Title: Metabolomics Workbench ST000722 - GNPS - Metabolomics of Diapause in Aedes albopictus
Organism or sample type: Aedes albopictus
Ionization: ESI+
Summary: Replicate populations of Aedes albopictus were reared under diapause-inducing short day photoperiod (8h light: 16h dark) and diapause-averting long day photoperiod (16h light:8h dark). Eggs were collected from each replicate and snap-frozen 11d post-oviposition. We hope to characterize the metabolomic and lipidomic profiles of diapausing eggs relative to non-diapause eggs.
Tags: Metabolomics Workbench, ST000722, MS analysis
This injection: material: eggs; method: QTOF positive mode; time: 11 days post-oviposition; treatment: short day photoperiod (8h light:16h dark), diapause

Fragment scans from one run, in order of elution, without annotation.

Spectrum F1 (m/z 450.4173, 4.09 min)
BIG PEAKS (>20%): 59.0625 / 361.3555 / 433.3857 / 450.4187. MID-SIZE PEAKS (5-20%): 60.0652 / 60.0828 / 397.3634 / 415.3738.

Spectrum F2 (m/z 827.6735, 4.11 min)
BIG PEAKS (>20%): 437.3951 / 827.6683. MID-SIZE PEAKS (5-20%): 413.2647. SMALL PEAKS (<5%): 436.3861.

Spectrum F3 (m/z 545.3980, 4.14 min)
BIG PEAKS (>20%): 415.3334 / 527.3851. MID-SIZE PEAKS (5-20%): 149.0722 / 338.3062.

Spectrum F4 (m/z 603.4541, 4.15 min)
BIG PEAKS (>20%): 444.4196 / 585.4399 / 603.4540. MID-SIZE PEAKS (5-20%): 206.1891 / 462.4141 / 462.4380. SMALL PEAKS (<5%): 59.0640 / 483.3214 / 543.4113 / 585.5349.

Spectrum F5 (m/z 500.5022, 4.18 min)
BIG PEAKS (>20%): 88.1133 / 500.5010. MID-SIZE PEAKS (5-20%): 88.0787 / 309.2671 / 374.9640 / 465.4005 / 482.4182 / 483.3417. SMALL PEAKS (<5%): 465.1074 / 483.4093.

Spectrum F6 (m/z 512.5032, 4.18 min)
BIG PEAKS (>20%): 100.1115 / 351.2583 / 495.3866 / 512.4974. MID-SIZE PEAKS (5-20%): 327.2013 / 369.2722 / 411.2633 / 411.2823 / 452.3449 / 495.2627.

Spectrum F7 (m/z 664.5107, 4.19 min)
BIG PEAKS (>20%): 664.5035. MID-SIZE PEAKS (5-20%): 549.4893. SMALL PEAKS (<5%): 59.0513 / 173.1587 / 184.0761 / 231.1969 / 269.7191 / 552.3248 / 647.4312 / 655.9876.

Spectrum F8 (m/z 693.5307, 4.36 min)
BIG PEAKS (>20%): 301.1406 / 302.1421 / 413.2666 / 414.2706 / 415.2721. MID-SIZE PEAKS (5-20%): 303.1450 / 578.5184 / 633.4290 / 634.4247 / 685.0229.

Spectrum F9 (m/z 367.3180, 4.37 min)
BIG PEAKS (>20%): 88.1127 / 367.3175. MID-SIZE PEAKS (5-20%): 89.1152. SMALL PEAKS (<5%): 88.0761 / 322.3091.

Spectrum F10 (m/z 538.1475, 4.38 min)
BIG PEAKS (>20%): 207.0314 / 223.0629 / 281.0508 / 299.0613 / 521.1191 / 538.1436. MID-SIZE PEAKS (5-20%): 297.0811 / 397.3661 / 480.2648 / 503.1044.

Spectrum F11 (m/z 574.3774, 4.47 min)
BIG PEAKS (>20%): 279.1594 / 574.3803. MID-SIZE PEAKS (5-20%): 137.0590 / 149.0229 / 205.0843 / 217.0167 / 557.3478.

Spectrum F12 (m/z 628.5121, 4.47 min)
BIG PEAKS (>20%): 485.3455 / 628.5123. MID-SIZE PEAKS (5-20%): 291.2255 / 610.5632 / 611.4872. SMALL PEAKS (<5%): 133.0851 / 303.2794 / 350.3480 / 359.2149 / 453.3597.

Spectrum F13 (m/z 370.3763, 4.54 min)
BIG PEAKS (>20%): 325.3298 / 353.3401.

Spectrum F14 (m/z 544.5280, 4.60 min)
BIG PEAKS (>20%): 88.1126 / 237.0358 / 509.3443 / 509.4223 / 526.4092. MID-SIZE PEAKS (5-20%): 257.2078 / 361.3505 / 484.2476 / 509.3714 / 527.4596.

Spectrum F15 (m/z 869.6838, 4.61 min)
BIG PEAKS (>20%): 479.4033 / 869.6889. MID-SIZE PEAKS (5-20%): 413.2642.

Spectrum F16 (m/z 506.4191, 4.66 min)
BIG PEAKS (>20%): 88.1133 / 506.4185. MID-SIZE PEAKS (5-20%): 171.1385 / 377.1777 / 433.2499 / 489.3069 / 489.3288. SMALL PEAKS (<5%): 377.1977 / 386.3072 / 488.4717.

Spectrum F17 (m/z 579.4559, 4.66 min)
BIG PEAKS (>20%): 301.1399 / 579.4615.

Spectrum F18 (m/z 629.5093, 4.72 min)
BIG PEAKS (>20%): 206.1877 / 488.4403. MID-SIZE PEAKS (5-20%): 59.0623 / 355.2034.

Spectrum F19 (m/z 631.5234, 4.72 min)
BIG PEAKS (>20%): 490.4560 / 631.5215. MID-SIZE PEAKS (5-20%): 59.0626 / 472.4464. SMALL PEAKS (<5%): 208.2070 / 307.2823 / 307.3118 / 308.3047 / 613.4534 / 613.5916.

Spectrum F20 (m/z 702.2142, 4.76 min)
BIG PEAKS (>20%): 341.0152 / 355.0699 / 371.1006 / 429.0882 / 445.1206 / 702.2147. MID-SIZE PEAKS (5-20%): 223.0631 / 266.9977 / 281.0519 / 667.1750.

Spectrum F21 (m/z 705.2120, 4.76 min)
BIG PEAKS (>20%): 705.2107. MID-SIZE PEAKS (5-20%): 356.0694 / 357.0659 / 358.0679 / 371.1006 / 372.1029 / 373.0983 / 374.1014 / 432.0827 / 447.1188.

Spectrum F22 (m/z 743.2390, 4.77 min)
BIG PEAKS (>20%): 743.2388. MID-SIZE PEAKS (5-20%): 59.0621. SMALL PEAKS (<5%): 301.1371 / 413.2632 / 465.3104 / 465.3289 / 465.3744 / 600.4370 / 740.8356.

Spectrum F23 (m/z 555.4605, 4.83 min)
BIG PEAKS (>20%): 175.0529 / 459.4200 / 537.4357 / 555.4579. MID-SIZE PEAKS (5-20%): 59.0638 / 88.1173 / 441.4137 / 477.4245. SMALL PEAKS (<5%): 123.1183 / 537.4835.

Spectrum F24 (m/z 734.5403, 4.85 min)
BIG PEAKS (>20%): 676.4904 / 734.5388. MID-SIZE PEAKS (5-20%): 184.0723 / 549.4765.

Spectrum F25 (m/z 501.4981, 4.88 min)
BIG PEAKS (>20%): 59.0631 / 501.4957.

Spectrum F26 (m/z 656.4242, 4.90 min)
BIG PEAKS (>20%): 349.3273 / 383.2432 / 467.3713 / 656.4307. MID-SIZE PEAKS (5-20%): 155.1053 / 309.0433 / 335.3378 / 348.3097 / 493.4324 / 515.4081.

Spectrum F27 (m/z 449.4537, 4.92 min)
BIG PEAKS (>20%): 59.0621 / 449.4519. SMALL PEAKS (<5%): 431.4390.

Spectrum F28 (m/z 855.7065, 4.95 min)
BIG PEAKS (>20%): 439.3718 / 465.4253. MID-SIZE PEAKS (5-20%): 207.9969 / 413.2618 / 464.4151 / 670.4865 / 768.4672.

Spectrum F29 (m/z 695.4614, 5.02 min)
BIG PEAKS (>20%): 512.4375 / 580.5296 / 636.4412. MID-SIZE PEAKS (5-20%): 439.3798.

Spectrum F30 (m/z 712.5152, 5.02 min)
BIG PEAKS (>20%): 399.3751 / 417.3883 / 434.4167 / 523.4707 / 653.4078. MID-SIZE PEAKS (5-20%): 75.0437 / 537.3421 / 571.4747 / 615.5173 / 695.4803.

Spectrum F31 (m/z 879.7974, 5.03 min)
BIG PEAKS (>20%): 439.3739 / 463.4073.

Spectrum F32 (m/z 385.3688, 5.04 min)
BIG PEAKS (>20%): 59.0631 / 133.1016 / 367.3226 / 367.3407 / 367.3619 / 368.3481 / 368.3806. MID-SIZE PEAKS (5-20%): 159.1206 / 350.3076 / 368.2817.

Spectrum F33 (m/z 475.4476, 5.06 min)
BIG PEAKS (>20%): 59.0623 / 475.4431. SMALL PEAKS (<5%): 111.0881 / 458.4315.

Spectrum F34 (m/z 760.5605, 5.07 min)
BIG PEAKS (>20%): 702.5054 / 760.5676. MID-SIZE PEAKS (5-20%): 184.0724 / 575.4963 / 601.5166.

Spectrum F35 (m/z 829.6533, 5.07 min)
BIG PEAKS (>20%): 439.3745 / 829.6500. MID-SIZE PEAKS (5-20%): 550.4838 / 550.5067 / 552.4943. SMALL PEAKS (<5%): 551.4896.

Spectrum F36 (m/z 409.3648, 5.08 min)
BIG PEAKS (>20%): 149.0233 / 392.2860 / 409.3641. MID-SIZE PEAKS (5-20%): 150.0264. SMALL PEAKS (<5%): 57.0720 / 71.0842 / 113.1321 / 167.0309 / 280.1566 / 392.3423.

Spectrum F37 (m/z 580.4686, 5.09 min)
BIG PEAKS (>20%): 301.1425 / 302.1406 / 580.4677. MID-SIZE PEAKS (5-20%): 59.0631 / 562.4705 / 563.5007.

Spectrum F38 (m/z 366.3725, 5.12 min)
BIG PEAKS (>20%): 88.1130. MID-SIZE PEAKS (5-20%): 284.2962 / 366.3707.

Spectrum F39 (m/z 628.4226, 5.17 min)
BIG PEAKS (>20%): 137.0589 / 548.4606 / 610.4353 / 628.4262. MID-SIZE PEAKS (5-20%): 217.0188 / 321.2913 / 350.3512 / 513.3920 / 531.4417 / 611.3915.

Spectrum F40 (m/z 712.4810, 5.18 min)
BIG PEAKS (>20%): 514.4617 / 571.4656 / 694.5245. MID-SIZE PEAKS (5-20%): 206.1908 / 523.4740 / 529.4212 / 532.4698 / 653.4225. SMALL PEAKS (<5%): 516.4808 / 615.5192.

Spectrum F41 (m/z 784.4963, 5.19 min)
BIG PEAKS (>20%): 599.5040 / 643.4724 / 784.5043. SMALL PEAKS (<5%): 184.0736.

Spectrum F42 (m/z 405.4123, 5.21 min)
BIG PEAKS (>20%): 370.3667 / 387.4019 / 405.4142. MID-SIZE PEAKS (5-20%): 121.1028 / 149.0247 / 356.3463 / 388.3674. SMALL PEAKS (<5%): 95.0839 / 352.3914 / 370.3918.

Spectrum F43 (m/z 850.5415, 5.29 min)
BIG PEAKS (>20%): 547.4716 / 850.5438. MID-SIZE PEAKS (5-20%): 766.5023 / 814.5241 / 832.5347. SMALL PEAKS (<5%): 304.0786.

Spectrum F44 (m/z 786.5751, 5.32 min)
BIG PEAKS (>20%): 601.5164 / 728.5206 / 786.5668. MID-SIZE PEAKS (5-20%): 184.0719 / 508.4372. SMALL PEAKS (<5%): 507.4378.

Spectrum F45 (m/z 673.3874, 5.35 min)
BIG PEAKS (>20%): 184.0738 / 301.1409 / 656.4545. MID-SIZE PEAKS (5-20%): 395.3402 / 638.4609 / 655.5193 / 673.3780.

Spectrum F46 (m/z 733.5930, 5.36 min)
BIG PEAKS (>20%): 184.0721 / 675.5408. MID-SIZE PEAKS (5-20%): 548.4700.

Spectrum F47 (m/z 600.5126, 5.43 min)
BIG PEAKS (>20%): 313.2746 / 327.1816 / 383.2780 / 425.3365 / 451.4409 / 529.4980 / 547.4790 / 565.4648 / 565.5006 / 583.5118.

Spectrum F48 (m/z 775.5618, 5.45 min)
BIG PEAKS (>20%): 575.4999 / 576.5047 / 717.5339 / 758.5310 / 775.5502. MID-SIZE PEAKS (5-20%): 184.0738 / 755.5305. SMALL PEAKS (<5%): 355.0663 / 590.5157 / 754.5540.

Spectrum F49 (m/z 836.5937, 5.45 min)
BIG PEAKS (>20%): 778.5383 / 836.5887. MID-SIZE PEAKS (5-20%): 184.0725.

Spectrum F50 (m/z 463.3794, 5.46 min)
BIG PEAKS (>20%): 165.0906 / 338.3439 / 463.3772. MID-SIZE PEAKS (5-20%): 167.1040 / 193.0825 / 211.0922 / 430.3787 / 446.1317 / 446.3679 / 446.4202.

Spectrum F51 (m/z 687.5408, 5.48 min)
BIG PEAKS (>20%): 184.0727 / 546.4592 / 687.5395. MID-SIZE PEAKS (5-20%): 392.2923 / 545.4576. SMALL PEAKS (<5%): 149.0226 / 279.1594 / 391.2829 / 669.5253.

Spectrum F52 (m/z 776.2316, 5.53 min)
BIG PEAKS (>20%): 355.0686 / 371.1000 / 776.2299. MID-SIZE PEAKS (5-20%): 281.0511 / 429.0869 / 445.1172 / 503.1068 / 593.4516 / 717.4436 / 741.1909.

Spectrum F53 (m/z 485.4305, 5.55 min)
BIG PEAKS (>20%): 59.0631 / 449.4366 / 467.4465 / 467.4636 / 485.4348. MID-SIZE PEAKS (5-20%): 319.3376 / 389.4164 / 407.4371 / 450.4224 / 468.3857.

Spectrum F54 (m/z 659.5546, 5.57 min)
BIG PEAKS (>20%): 500.4844 / 518.4930. MID-SIZE PEAKS (5-20%): 208.2040 / 641.4972. SMALL PEAKS (<5%): 598.4532.

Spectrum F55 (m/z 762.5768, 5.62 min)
BIG PEAKS (>20%): 621.4861 / 704.5210. MID-SIZE PEAKS (5-20%): 184.0727 / 337.2731 / 577.5081.

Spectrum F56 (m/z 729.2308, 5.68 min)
BIG PEAKS (>20%): 184.0719 / 429.1704 / 547.4767. MID-SIZE PEAKS (5-20%): 185.0745 / 476.3123 / 548.4790 / 655.2497 / 704.5162 / 705.5266 / 726.5025.

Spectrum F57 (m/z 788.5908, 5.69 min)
BIG PEAKS (>20%): 730.5378. MID-SIZE PEAKS (5-20%): 184.0729 / 788.5905. SMALL PEAKS (<5%): 603.5278.

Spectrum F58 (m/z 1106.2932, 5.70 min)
BIG PEAKS (>20%): 730.5422 / 752.5222 / 1106.2930. MID-SIZE PEAKS (5-20%): 184.0744 / 693.4490 / 731.5516 / 753.5275.

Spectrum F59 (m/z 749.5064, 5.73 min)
BIG PEAKS (>20%): 749.5093. MID-SIZE PEAKS (5-20%): 184.0723 / 476.3095 / 547.4667 / 564.5031. SMALL PEAKS (<5%): 577.4988 / 577.5238 / 590.5576 / 622.4006 / 622.9031.

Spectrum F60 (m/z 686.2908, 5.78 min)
BIG PEAKS (>20%): 149.0219 / 279.1578 / 355.0687 / 391.2834 / 545.4516 / 668.5471. MID-SIZE PEAKS (5-20%): 205.0827 / 371.0892 / 371.1054 / 651.5162.

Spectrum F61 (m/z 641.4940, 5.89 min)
BIG PEAKS (>20%): 121.0642 / 206.1888 / 500.4808 / 561.4998 / 624.4508. MID-SIZE PEAKS (5-20%): 122.0666 / 201.0170 / 544.4724 / 624.4196. SMALL PEAKS (<5%): 202.0286.

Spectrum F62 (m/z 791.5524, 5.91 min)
BIG PEAKS (>20%): 604.5362 / 605.5413 / 606.5427 / 791.5547. MID-SIZE PEAKS (5-20%): 603.5309. SMALL PEAKS (<5%): 650.5121.

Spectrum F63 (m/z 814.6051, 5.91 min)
BIG PEAKS (>20%): 756.5556 / 814.5975. MID-SIZE PEAKS (5-20%): 184.0734 / 629.5435.

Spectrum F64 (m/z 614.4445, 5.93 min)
BIG PEAKS (>20%): 614.4493. MID-SIZE PEAKS (5-20%): 121.0653 / 201.0251 / 563.3401 / 579.3731 / 579.4772 / 597.4000. SMALL PEAKS (<5%): 281.0101 / 297.0177 / 341.2057.

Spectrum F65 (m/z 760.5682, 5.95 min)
BIG PEAKS (>20%): 575.5021 / 760.5663. MID-SIZE PEAKS (5-20%): 184.0724. SMALL PEAKS (<5%): 185.0763 / 186.0769.

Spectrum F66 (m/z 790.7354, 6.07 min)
BIG PEAKS (>20%): 369.3497 / 404.3876 / 605.5419 / 649.5098. MID-SIZE PEAKS (5-20%): 184.0730 / 603.5334 / 604.5379 / 648.5009 / 703.5710 / 732.5444.

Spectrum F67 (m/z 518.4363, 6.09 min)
BIG PEAKS (>20%): 115.0387 / 175.0593 / 518.4382. MID-SIZE PEAKS (5-20%): 97.0276 / 312.2603 / 381.3044. SMALL PEAKS (<5%): 441.3188.

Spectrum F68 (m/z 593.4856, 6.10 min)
BIG PEAKS (>20%): 59.0619 / 593.4875. SMALL PEAKS (<5%): 270.2737.

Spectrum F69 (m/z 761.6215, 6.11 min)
BIG PEAKS (>20%): 184.0724 / 703.5749. MID-SIZE PEAKS (5-20%): 576.5067.

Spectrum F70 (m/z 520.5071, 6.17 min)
BIG PEAKS (>20%): 502.4989 / 520.5064. MID-SIZE PEAKS (5-20%): 336.3294. SMALL PEAKS (<5%): 208.2064.

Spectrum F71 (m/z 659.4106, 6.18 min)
BIG PEAKS (>20%): 206.1912 / 500.4821 / 518.5074 / 641.4968. MID-SIZE PEAKS (5-20%): 518.4788 / 598.4512.

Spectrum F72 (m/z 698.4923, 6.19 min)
BIG PEAKS (>20%): 680.5485 / 681.4714. MID-SIZE PEAKS (5-20%): 119.0854 / 206.1870 / 500.4805 / 557.4844.

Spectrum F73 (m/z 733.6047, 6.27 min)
BIG PEAKS (>20%): 184.0725 / 185.0749. MID-SIZE PEAKS (5-20%): 124.9996 / 731.2200.

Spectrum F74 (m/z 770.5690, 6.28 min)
BIG PEAKS (>20%): 581.5402 / 770.5688. MID-SIZE PEAKS (5-20%): 184.0721 / 579.5336 / 580.5359 / 753.5533.

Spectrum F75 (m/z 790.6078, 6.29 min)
BIG PEAKS (>20%): 605.5453 / 732.5522. MID-SIZE PEAKS (5-20%): 184.0722 / 649.5190.

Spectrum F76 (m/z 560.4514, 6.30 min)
BIG PEAKS (>20%): 97.0293 / 157.0490 / 217.0698 / 560.4519. MID-SIZE PEAKS (5-20%): 139.0376 / 199.0607 / 543.4209. SMALL PEAKS (<5%): 69.0358 / 423.3853 / 542.4996.

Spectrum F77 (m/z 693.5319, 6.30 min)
BIG PEAKS (>20%): 550.4908 / 551.4935 / 552.4967.

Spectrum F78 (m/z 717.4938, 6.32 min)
BIG PEAKS (>20%): 184.0727 / 576.5064. MID-SIZE PEAKS (5-20%): 124.9996 / 575.5031 / 699.5800 / 715.3042.

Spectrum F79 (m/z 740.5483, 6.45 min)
BIG PEAKS (>20%): 599.5031. MID-SIZE PEAKS (5-20%): 313.2737.

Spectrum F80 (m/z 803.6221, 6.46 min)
BIG PEAKS (>20%): 575.5021 / 716.5256 / 803.6277. MID-SIZE PEAKS (5-20%): 576.5061 / 745.5602. SMALL PEAKS (<5%): 758.5729.

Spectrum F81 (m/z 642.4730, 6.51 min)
BIG PEAKS (>20%): 642.4778. MID-SIZE PEAKS (5-20%): 121.0661 / 201.0231. SMALL PEAKS (<5%): 607.5269 / 624.5525 / 625.4387 / 625.4650 / 625.5175 / 640.4313.

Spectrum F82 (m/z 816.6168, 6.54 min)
BIG PEAKS (>20%): 758.5703 / 816.6072. MID-SIZE PEAKS (5-20%): 184.0726 / 631.5644.

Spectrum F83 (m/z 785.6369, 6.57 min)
BIG PEAKS (>20%): 184.0723 / 185.0748. MID-SIZE PEAKS (5-20%): 124.9993 / 783.0859.

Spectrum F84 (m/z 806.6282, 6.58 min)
BIG PEAKS (>20%): 623.4995 / 644.5831 / 747.4929. MID-SIZE PEAKS (5-20%): 146.9804 / 184.0728 / 601.5176 / 626.5759.

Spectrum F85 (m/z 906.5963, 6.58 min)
BIG PEAKS (>20%): 603.5330. MID-SIZE PEAKS (5-20%): 822.5717 / 870.5883 / 888.5992.

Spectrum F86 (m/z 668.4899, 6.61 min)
BIG PEAKS (>20%): 121.0647 / 651.4658 / 668.4916. MID-SIZE PEAKS (5-20%): 201.0207. SMALL PEAKS (<5%): 433.4436 / 571.5068 / 588.5252.

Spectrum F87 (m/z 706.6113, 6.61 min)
BIG PEAKS (>20%): 565.5120. MID-SIZE PEAKS (5-20%): 184.0729 / 563.5056 / 564.5084. SMALL PEAKS (<5%): 547.5298.

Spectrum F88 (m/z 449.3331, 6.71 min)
BIG PEAKS (>20%): 59.0622.

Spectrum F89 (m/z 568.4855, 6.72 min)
BIG PEAKS (>20%): 297.2435 / 311.2603 / 533.4561. MID-SIZE PEAKS (5-20%): 271.2274 / 283.2254 / 325.2749 / 337.2772 / 339.2896 / 551.4680.

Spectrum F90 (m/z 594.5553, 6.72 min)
BIG PEAKS (>20%): 594.5574. MID-SIZE PEAKS (5-20%): 59.0625 / 576.5314. SMALL PEAKS (<5%): 323.2172 / 351.2565 / 353.2645 / 500.4911 / 518.4888 / 577.4476 / 577.5201.

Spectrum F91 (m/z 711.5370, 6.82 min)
BIG PEAKS (>20%): 711.5424. MID-SIZE PEAKS (5-20%): 570.5188 / 668.5007. SMALL PEAKS (<5%): 164.0063 / 236.2387 / 237.2385 / 531.5320 / 588.5286.

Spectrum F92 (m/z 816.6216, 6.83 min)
BIG PEAKS (>20%): 631.5649 / 756.4835 / 758.5696 / 816.6114. MID-SIZE PEAKS (5-20%): 184.0732 / 713.4420. SMALL PEAKS (<5%): 799.7071.

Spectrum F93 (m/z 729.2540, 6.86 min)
BIG PEAKS (>20%): 184.0721 / 549.5424 / 711.5959. MID-SIZE PEAKS (5-20%): 236.2368 / 237.2400 / 531.5332 / 548.5406 / 710.5894. SMALL PEAKS (<5%): 208.2051 / 567.5527.

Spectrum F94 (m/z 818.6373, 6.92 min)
BIG PEAKS (>20%): 760.5844 / 818.6381. MID-SIZE PEAKS (5-20%): 184.0722.

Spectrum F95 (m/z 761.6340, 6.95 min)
BIG PEAKS (>20%): 184.0721 / 185.0749. MID-SIZE PEAKS (5-20%): 124.9995 / 759.1629.

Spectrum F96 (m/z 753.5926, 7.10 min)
BIG PEAKS (>20%): 612.5433. MID-SIZE PEAKS (5-20%): 611.5406.

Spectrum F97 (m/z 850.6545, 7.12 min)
BIG PEAKS (>20%): 121.0644 / 753.6750 / 770.7041 / 850.6586. MID-SIZE PEAKS (5-20%): 577.5140 / 615.6006 / 735.6635 / 790.5110 / 833.6408.

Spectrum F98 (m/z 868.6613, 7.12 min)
BIG PEAKS (>20%): 754.6739 / 810.5986 / 851.6622 / 868.6545. MID-SIZE PEAKS (5-20%): 121.0643 / 184.0719 / 771.7031.

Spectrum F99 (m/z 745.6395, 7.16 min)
BIG PEAKS (>20%): 604.5389. MID-SIZE PEAKS (5-20%): 184.0736 / 603.5365.

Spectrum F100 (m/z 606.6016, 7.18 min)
BIG PEAKS (>20%): 261.2273 / 311.2575 / 313.2752 / 335.2539 / 339.2848 / 570.5195 / 571.4519 / 588.5435 / 589.4888 / 606.6069.
